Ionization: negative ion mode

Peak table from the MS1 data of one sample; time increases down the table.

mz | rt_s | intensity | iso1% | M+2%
144.899 | 100 | 1.3e1 | - | -
392.818 | 100 | 8.1e0 | - | -
303.787 | 101 | 1.2e1 | - | -
148.900 | 102 | 8.1e0 | - | -
151.044 | 103 | 1.2e1 | - | -
244.867 | 103 | 7.1e0 | - | -
394.845 | 103 | 6.1e0 | - | -
143.898 | 104 | 1.6e1 | - | -
242.864 | 106 | 8.7e0 | - | -
140.904 | 107 | 1.1e1 | - | -
137.011 | 109 | 1.1e1 | - | -
742.034 | 111 | 1.5e1 | - | -
246.857 | 111 | 1.1e1 | - | -
695.016 | 114 | 9.1e0 | - | -
140.899 | 116 | 1.4e1 | - | -
144.899 | 117 | 1.4e1 | - | -
248.938 | 119 | 2.5e1 | - | -
613.135 | 120 | 2.3e1 | - | -
773.182 | 120 | 1.7e1 | - | -
808.748 | 124 | 1.9e1 | - | -
306.781 | 124 | 1.2e1 | - | -
137.011 | 126 | 1.7e1 | - | -
144.895 | 127 | 1.8e1 | - | -
178.855 | 127 | 1.3e1 | - | -
765.989 | 130 | 2.6e1 | - | -
246.935 | 131 | 2.5e1 | - | -
424.958 | 131 | 2.3e1 | - | -
444.002 | 131 | 2.1e1 | - | -
140.902 | 131 | 1.2e1 | - | -
148.902 | 132 | 1.1e1 | - | -
144.899 | 133 | 1.6e1 | - | -
146.898 | 134 | 2.6e1 | - | -
607.030 | 139 | 7.2e0 | - | -
148.898 | 140 | 9.1e0 | - | -
306.781 | 140 | 8.1e0 | - | -
143.902 | 141 | 1.1e1 | - | -
507.035 | 142 | 2.4e1 | - | -
306.082 | 145 | 2.5e1 | - | -
719.979 | 145 | 1.5e1 | - | -
116.930 | 145 | 7.9e0 | - | -
178.851 | 146 | 1.7e1 | - | -
145.898 | 148 | 1.2e1 | - | -
144.900 | 150 | 1.3e1 | - | -
248.941 | 152 | 2.1e1 | - | -
247.934 | 152 | 1.1e1 | - | -
576.900 | 153 | 1.0e1 | - | -
551.123 | 155 | 1.2e1 | - | -
246.938 | 156 | 2.0e1 | - | -
549.046 | 161 | 2.1e1 | - | -
246.936 | 165 | 2.2e1 | - | -
247.936 | 166 | 1.1e1 | - | -
140.901 | 167 | 1.7e1 | - | -
304.786 | 167 | 1.3e1 | - | -
246.860 | 167 | 1.0e1 | - | -
145.899 | 168 | 1.7e1 | - | -
146.896 | 169 | 2.4e1 | - | -
697.107 | 169 | 2.1e1 | - | -
611.138 | 171 | 2.4e1 | - | -
144.897 | 171 | 1.7e1 | - | -
646.080 | 172 | 2.0e1 | - | -
146.900 | 173 | 2.0e1 | - | -
839.171 | 175 | 9.3e0 | - | -
246.939 | 177 | 2.3e1 | - | -
768.173 | 178 | 2.4e1 | - | -
143.900 | 179 | 1.4e1 | - | -
452.043 | 181 | 1.3e1 | - | -
145.897 | 182 | 1.3e1 | - | -
247.938 | 182 | 9.1e0 | - | -
137.011 | 183 | 1.8e1 | - | -
843.147 | 183 | 1.6e1 | - | -
677.057 | 186 | 2.1e1 | - | -
711.141 | 188 | 1.6e1 | - | -
660.037 | 188 | 1.1e1 | - | -
755.176 | 193 | 2.3e1 | - | -
144.899 | 205 | 1.6e1 | - | -
146.902 | 206 | 1.8e1 | - | -
250.946 | 210 | 2.3e1 | - | -
178.847 | 211 | 1.8e1 | - | -
647.036 | 211 | 1.8e1 | - | -
161.896 | 215 | 2.4e1 | - | -
143.895 | 217 | 1.4e1 | - | -
913.078 | 218 | 1.9e1 | - | -
178.839 | 219 | 1.1e1 | - | -
146.898 | 221 | 2.4e1 | - | -
937.029 | 223 | 2.0e1 | - | -
890.118 | 223 | 1.5e1 | - | -
1136.303 | 224 | 2.2e1 | - | -
637.103 | 229 | 1.5e1 | - | -
144.890 | 241 | 1.5e1 | - | -
248.937 | 243 | 1.8e1 | - | -
728.251 | 244 | 2.4e1 | - | -
143.900 | 245 | 1.4e1 | - | -
140.902 | 246 | 1.1e1 | - | -
161.891 | 248 | 2.5e1 | - | -
648.079 | 254 | 1.9e1 | - | -
137.007 | 259 | 1.0e1 | - | -
623.137 | 270 | 1.9e1 | - | -
499.120 | 274 | 1.2e1 | - | -
146.899 | 277 | 2.6e1 | - | -
140.900 | 278 | 1.5e1 | - | -
1007.225 | 279 | 2.5e1 | - | -
615.098 | 279 | 1.9e1 | - | -
1097.318 | 279 | 1.8e1 | - | -
634.041 | 279 | 1.0e1 | - | -
145.899 | 279 | 1.0e1 | - | -
1029.153 | 280 | 2.0e1 | - | -
1031.146 | 280 | 2.0e1 | - | -
492.102 | 280 | 1.8e1 | - | -
143.897 | 280 | 1.2e1 | - | -
533.171 | 281 | 1.9e1 | - | -
148.900 | 283 | 8.6e0 | - | -
248.939 | 285 | 2.5e1 | - | -
863.167 | 285 | 2.4e1 | - | -
144.895 | 285 | 1.9e1 | - | -
774.218 | 285 | 1.9e1 | - | -
723.012 | 285 | 1.5e1 | - | -
246.935 | 288 | 1.8e1 | - | -
143.899 | 290 | 1.9e1 | - | -
620.018 | 292 | 1.1e1 | - | -
739.203 | 293 | 2.1e1 | - | -
517.138 | 296 | 2.1e1 | - | -
220.829 | 296 | 9.1e0 | - | -
146.901 | 298 | 2.4e1 | - | -
894.230 | 299 | 1.4e1 | - | -
859.857 | 299 | 8.3e0 | - | -
1008.242 | 301 | 1.4e1 | - | -
347.180 | 302 | 8.1e0 | - | -
727.022 | 303 | 6.1e0 | - | -
721.013 | 304 | 1.2e1 | - | -
666.076 | 304 | 6.1e0 | - | -
240.869 | 305 | 1.1e1 | - | -
754.164 | 306 | 2.5e1 | - | -
102.951 | 306 | 1.3e1 | - | -
178.844 | 307 | 1.8e1 | - | -
304.787 | 307 | 1.2e1 | - | -
243.858 | 309 | 9.1e0 | - | -
176.850 | 311 | 9.1e0 | - | -
828.175 | 312 | 2.4e1 | - | -
148.898 | 314 | 8.1e0 | - | -
567.016 | 315 | 2.2e1 | - | -
832.168 | 315 | 1.7e1 | - | -
246.936 | 316 | 2.0e1 | - | -
477.062 | 317 | 1.6e1 | - | -
200.895 | 317 | 1.1e1 | - | -
827.231 | 318 | 1.3e1 | - | -
145.901 | 318 | 1.3e1 | - | -
146.896 | 319 | 2.1e1 | - | -
140.901 | 320 | 2.2e1 | - | -
190.889 | 320 | 1.3e1 | - | -
142.899 | 322 | 1.4e1 | - | -
148.904 | 323 | 1.3e1 | - | -
115.921 | 326 | 9.9e0 | - | -
102.951 | 326 | 8.1e0 | - | -
144.897 | 327 | 2.2e1 | - | -
827.132 | 327 | 1.9e1 | - | -
178.848 | 327 | 1.5e1 | - | -
243.857 | 327 | 5.9e0 | - | -
869.125 | 328 | 1.4e1 | - | -
870.107 | 328 | 1.3e1 | - | -
307.783 | 329 | 7.1e0 | - | -
641.150 | 329 | 4.1e0 | - | -
306.789 | 330 | 1.2e1 | - | -
163.886 | 330 | 7.0e0 | - | -
142.895 | 332 | 1.3e1 | - | -
102.940 | 334 | 1.0e1 | - | -
158.891 | 336 | 2.4e1 | - | -
401.811 | 336 | 1.0e1 | - | -
262.811 | 336 | 8.5e0 | - | -
877.190 | 337 | 2.0e1 | - | -
389.122 | 337 | 1.5e1 | - | -
801.181 | 337 | 5.9e0 | - | -
307.792 | 338 | 1.4e1 | - | -
304.788 | 338 | 1.2e1 | - | -
137.013 | 338 | 1.2e1 | - | -
115.921 | 339 | 1.7e1 | - | -
142.896 | 339 | 1.2e1 | - | -
103.923 | 339 | 9.1e0 | - | -
304.778 | 342 | 1.2e1 | - | -
240.864 | 342 | 1.2e1 | - | -
308.791 | 343 | 1.2e1 | - | -
250.940 | 344 | 1.7e1 | - | -
542.725 | 344 | 5.1e0 | - | -
200.890 | 345 | 8.1e0 | - | -
145.901 | 350 | 1.3e1 | - | -
102.953 | 350 | 8.1e0 | - | -
190.890 | 351 | 1.6e1 | - | -
143.899 | 354 | 1.9e1 | - | -
144.894 | 355 | 2.1e1 | - | -
148.897 | 356 | 1.0e1 | - | -
200.888 | 360 | 2.4e1 | - | -
682.964 | 361 | 1.6e1 | - | -
137.011 | 364 | 1.2e1 | - | -
140.900 | 365 | 1.4e1 | - | -
166.901 | 365 | 8.1e0 | - | -
145.896 | 365 | 5.9e0 | - | -
305.781 | 366 | 1.1e1 | - | -
115.921 | 368 | 1.3e1 | - | -
200.896 | 368 | 1.0e1 | - | -
184.894 | 368 | 9.1e0 | - | -
244.858 | 368 | 7.8e0 | - | -
144.899 | 369 | 2.6e1 | - | -
914.136 | 369 | 1.9e1 | - | -
828.226 | 369 | 1.4e1 | - | -
182.863 | 369 | 4.6e0 | - | -
858.205 | 370 | 8.1e0 | - | -
932.150 | 371 | 2.5e1 | - | -
100.935 | 371 | 1.0e1 | - | -
148.900 | 371 | 1.0e1 | - | -
522.165 | 371 | 7.1e0 | - | -
190.888 | 372 | 1.2e1 | - | -
306.780 | 372 | 9.1e0 | - | -
540.130 | 372 | 8.1e0 | - | -
494.094 | 373 | 1.2e1 | - | -
177.864 | 373 | 8.1e0 | - | -
362.754 | 375 | 6.1e0 | - | -
145.897 | 377 | 1.4e1 | - | -
218.832 | 377 | 9.1e0 | - | -
248.938 | 379 | 1.8e1 | - | -
115.925 | 379 | 1.1e1 | - | -
302.792 | 383 | 1.2e1 | - | -
103.922 | 383 | 9.2e0 | - | -
846.187 | 384 | 2.0e1 | - | -
995.099 | 384 | 1.4e1 | - | -
102.948 | 384 | 1.0e1 | - | -
188.884 | 384 | 8.7e0 | - | -
239.889 | 384 | 5.1e0 | - | -
304.785 | 385 | 1.5e1 | - | -
235.063 | 385 | 1.5e1 | - | -
308.784 | 386 | 1.4e1 | - | -
240.864 | 386 | 1.3e1 | - | -
262.819 | 386 | 9.1e0 | - | -
991.105 | 386 | 6.1e0 | - | -
100.937 | 388 | 8.1e0 | - | -
117.933 | 388 | 8.1e0 | - | -
261.834 | 388 | 6.1e0 | - | -
637.144 | 389 | 2.4e1 | - | -
595.121 | 389 | 1.7e1 | - | -
102.953 | 389 | 1.6e1 | - | -
140.900 | 389 | 1.4e1 | - | -
137.009 | 389 | 1.2e1 | - | -
186.883 | 389 | 3.0e0 | - | -
845.177 | 390 | 1.6e1 | - | -
246.938 | 390 | 1.6e1 | - | -
662.097 | 390 | 1.6e1 | - | -
235.924 | 390 | 3.0e0 | - | -
306.787 | 392 | 1.4e1 | - | -
220.826 | 392 | 7.1e0 | - | -
117.927 | 393 | 9.5e0 | - | -
479.725 | 394 | 3.0e0 | - | -
250.943 | 395 | 1.8e1 | - | -
178.847 | 395 | 1.5e1 | - | -
218.820 | 395 | 7.1e0 | - | -
140.899 | 396 | 1.4e1 | - | -
145.900 | 396 | 1.2e1 | - | -
200.894 | 396 | 1.2e1 | - | -
190.881 | 396 | 9.7e0 | - | -
146.897 | 397 | 2.4e1 | - | -
143.900 | 397 | 2.1e1 | - | -
102.944 | 397 | 1.2e1 | - | -
306.780 | 398 | 1.5e1 | - | -
115.921 | 398 | 1.5e1 | - | -
137.006 | 398 | 9.1e0 | - | -
317.765 | 398 | 5.3e0 | - | -
174.867 | 400 | 1.2e1 | - | -
101.970 | 400 | 6.1e0 | - | -
492.103 | 401 | 1.2e1 | - | -
134.892 | 401 | 6.1e0 | - | -
118.926 | 401 | 3.0e0 | - | -
115.920 | 402 | 2.1e1 | - | -
137.010 | 402 | 1.5e1 | - | -
140.902 | 403 | 1.9e1 | - | -
551.185 | 403 | 7.1e0 | - | -
789.261 | 404 | 2.1e1 | - | -
186.931 | 404 | 3.0e0 | - | -
144.895 | 405 | 2.6e1 | - | -
146.898 | 405 | 2.5e1 | - | -
246.936 | 405 | 1.6e1 | - | -
429.801 | 405 | 8.1e0 | - | -
112.984 | 405 | 4.1e0 | - | -
653.118 | 406 | 1.0e1 | - | -
638.105 | 407 | 1.7e1 | - | -
190.889 | 407 | 9.1e0 | - | -
246.862 | 407 | 9.0e0 | - | -
637.111 | 408 | 1.2e1 | - | -
148.901 | 409 | 1.3e1 | - | -
201.891 | 409 | 4.1e0 | - | -
176.854 | 410 | 1.3e1 | - | -
481.265 | 411 | 1.8e1 | - | -
178.843 | 411 | 1.6e1 | - | -
580.158 | 411 | 1.1e1 | - | -
240.865 | 411 | 9.1e0 | - | -
609.154 | 411 | 7.1e0 | - | -
340.854 | 411 | 6.1e0 | - | -
154.951 | 411 | 5.1e0 | - | -
525.253 | 412 | 2.4e1 | - | -
648.120 | 412 | 8.1e0 | - | -
725.063 | 413 | 6.1e0 | - | -
115.923 | 414 | 1.5e1 | - | -
654.109 | 414 | 6.1e0 | - | -
250.948 | 416 | 1.2e1 | - | -
176.850 | 416 | 1.1e1 | - | -
401.812 | 416 | 8.1e0 | - | -
188.888 | 416 | 7.1e0 | - | -
245.865 | 416 | 5.1e0 | - | -
304.789 | 417 | 1.8e1 | - | -
315.762 | 417 | 5.1e0 | - | -
190.927 | 418 | 6.1e0 | - | -
238.872 | 420 | 5.1e0 | - | -
219.830 | 421 | 6.1e0 | - | -
145.901 | 422 | 1.3e1 | - | -
104.931 | 422 | 7.1e0 | - | -
187.890 | 422 | 5.1e0 | - | -
103.921 | 423 | 8.1e0 | - | -
136.893 | 423 | 7.1e0 | - | -
175.875 | 423 | 5.1e0 | - | -
101.968 | 424 | 7.0e0 | - | -
100.935 | 425 | 1.5e1 | - | -
178.851 | 425 | 1.5e1 | - | -
190.886 | 425 | 1.4e1 | - | -
140.901 | 427 | 1.5e1 | - | -
202.891 | 427 | 1.0e1 | - | -
318.757 | 428 | 1.0e1 | - | -
117.927 | 429 | 9.1e0 | - | -
218.844 | 429 | 5.0e0 | - | -
102.931 | 431 | 1.0e1 | - | -
305.789 | 433 | 1.4e1 | - | -
100.932 | 433 | 7.3e0 | - | -
261.827 | 433 | 5.4e0 | - | -
174.864 | 434 | 1.0e1 | - | -
188.886 | 434 | 7.1e0 | - | -
250.945 | 435 | 1.5e1 | - | -
521.252 | 436 | 2.5e1 | - | -
144.901 | 436 | 1.7e1 | - | -
306.789 | 436 | 1.7e1 | - | -
145.899 | 436 | 1.3e1 | - | -
270.857 | 436 | 1.1e1 | - | -
112.987 | 436 | 4.1e0 | - | -
299.788 | 437 | 6.1e0 | - | -
240.868 | 439 | 1.4e1 | - | -
178.842 | 439 | 1.1e1 | - | -
248.867 | 440 | 6.1e0 | - | -
115.924 | 441 | 1.4e1 | - | -
216.825 | 441 | 8.1e0 | - | -
303.786 | 441 | 8.1e0 | - | -
258.825 | 442 | 4.1e0 | - | -
218.826 | 443 | 6.1e0 | - | -
214.835 | 444 | 5.1e0 | - | -
262.816 | 445 | 1.4e1 | - | -
143.901 | 446 | 1.7e1 | - | -
146.940 | 446 | 7.1e0 | - | -
112.983 | 446 | 4.1e0 | - | -
190.889 | 447 | 1.1e1 | - | -
306.777 | 448 | 1.4e1 | - | -
134.894 | 448 | 7.1e0 | - | -
250.941 | 449 | 1.2e1 | - | -
219.827 | 449 | 6.1e0 | - | -
118.921 | 449 | 4.4e0 | - | -
638.113 | 450 | 7.1e0 | - | -
101.937 | 450 | 4.1e0 | - | -
458.150 | 451 | 1.8e1 | - | -
174.864 | 451 | 1.2e1 | - | -
247.937 | 451 | 7.1e0 | - | -
260.821 | 452 | 1.2e1 | - | -
137.009 | 453 | 1.1e1 | - | -
344.867 | 453 | 7.1e0 | - | -
145.896 | 454 | 1.0e1 | - | -
187.130 | 455 | 4.1e0 | - | -
140.900 | 456 | 1.3e1 | - | -
247.943 | 459 | 6.1e0 | - | -
219.877 | 459 | 5.1e0 | - | -
117.931 | 460 | 1.1e1 | - | -
180.838 | 461 | 8.1e0 | - | -
299.786 | 461 | 5.8e0 | - | -
178.842 | 462 | 1.1e1 | - | -
184.890 | 463 | 1.0e1 | - | -
143.901 | 464 | 1.6e1 | - | -
146.936 | 464 | 1.2e1 | - | -
174.859 | 465 | 1.0e1 | - | -
306.792 | 466 | 1.2e1 | - | -
307.779 | 466 | 5.1e0 | - | -
117.927 | 467 | 9.1e0 | - | -
178.847 | 469 | 1.8e1 | - | -
189.890 | 469 | 6.1e0 | - | -
204.887 | 472 | 3.0e0 | - | -
260.821 | 474 | 7.1e0 | - | -
246.933 | 475 | 1.2e1 | - | -
188.885 | 475 | 1.0e1 | - | -
244.856 | 475 | 9.1e0 | - | -
118.927 | 475 | 5.6e0 | - | -
143.897 | 476 | 1.9e1 | - | -
142.896 | 476 | 1.8e1 | - | -
178.844 | 476 | 1.7e1 | - | -
190.924 | 476 | 9.1e0 | - | -
219.834 | 478 | 5.1e0 | - | -
115.922 | 480 | 2.1e1 | - | -
308.778 | 480 | 1.0e1 | - | -
217.826 | 480 | 8.1e0 | - | -
180.864 | 480 | 7.1e0 | - | -
102.952 | 481 | 1.4e1 | - | -
220.832 | 481 | 7.1e0 | - | -
